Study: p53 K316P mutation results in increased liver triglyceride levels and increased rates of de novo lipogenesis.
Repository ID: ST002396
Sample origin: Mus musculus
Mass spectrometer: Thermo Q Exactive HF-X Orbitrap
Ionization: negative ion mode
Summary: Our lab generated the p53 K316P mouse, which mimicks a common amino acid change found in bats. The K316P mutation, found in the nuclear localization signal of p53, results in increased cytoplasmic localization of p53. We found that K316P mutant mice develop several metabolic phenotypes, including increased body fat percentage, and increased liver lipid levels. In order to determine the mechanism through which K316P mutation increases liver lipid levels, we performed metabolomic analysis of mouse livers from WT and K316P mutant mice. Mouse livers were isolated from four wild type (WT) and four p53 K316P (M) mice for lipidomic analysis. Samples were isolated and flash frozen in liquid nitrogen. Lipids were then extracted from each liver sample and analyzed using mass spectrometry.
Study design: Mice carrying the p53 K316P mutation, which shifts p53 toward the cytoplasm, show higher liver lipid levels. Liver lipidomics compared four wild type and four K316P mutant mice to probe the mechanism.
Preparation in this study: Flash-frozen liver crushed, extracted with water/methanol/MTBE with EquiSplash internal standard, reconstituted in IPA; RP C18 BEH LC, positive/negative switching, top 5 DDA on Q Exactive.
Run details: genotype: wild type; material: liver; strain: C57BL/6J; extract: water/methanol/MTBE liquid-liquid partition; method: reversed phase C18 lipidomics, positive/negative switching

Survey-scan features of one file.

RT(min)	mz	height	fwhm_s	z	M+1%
17.38	405.0167	1.3e5	25	-	-
17.38	373.0107	1.2e5	11	-	-
17.38	320.9972	1.2e5	30	-	-
17.38	452.9977	1.0e5	11	-	-
17.41	863.5286	5.0e5	13	1	34
17.41	497.0964	2.8e5	38	-	-
17.41	525.0180	2.0e5	47	-	-
17.41	461.0037	1.2e5	19	-	-
17.41	415.0009	1.1e5	20	-	-
17.43	505.0111	1.2e5	14	-	-
17.43	368.9975	9.8e4	14	-	-
17.45	977.6514	2.3e5	26	-	-
17.45	218.7374	2.0e5	31	-	-
17.45	268.9858	9.0e4	20	-	-
17.45	340.9848	7.2e4	14	-	-
17.48	862.6069	4.6e5	16	-	-
17.48	794.5708	1.2e5	28	-	-
17.48	827.5660	1.2e5	10	-	-
17.48	1392.1736	1.0e5	9	-	-
17.48	356.9985	8.4e4	10	-	-
17.50	863.5538	3.0e5	9	-	-
17.50	423.0073	1.3e5	12	-	-
17.52	669.0545	1.2e5	12	-	-
17.52	379.0008	9.2e4	9	-	-
17.55	1228.8285	1.3e5	9	-	-
17.55	1818.1934	1.2e5	15	-	-
17.55	264.9907	7.8e4	11	-	-
17.57	496.0995	1.0e5	17	-	-
17.57	401.0043	8.7e4	12	-	-
17.59	963.1334	3.8e5	24	-	-
17.59	266.9866	1.6e5	25	-	-
17.59	213.0144	9.8e4	11	-	-
17.59	304.9836	9.3e4	14	-	-
17.61	384.9359	2.2e5	20	-	-
17.63	452.9235	1.6e5	20	-	-
17.63	578.8705	9.2e4	9	-	-
17.66	520.9111	2.1e5	31	-	-
17.66	656.8866	1.7e5	19	-	-
17.66	724.8740	1.7e5	17	-	-
17.68	863.5315	4.5e5	14	1	31
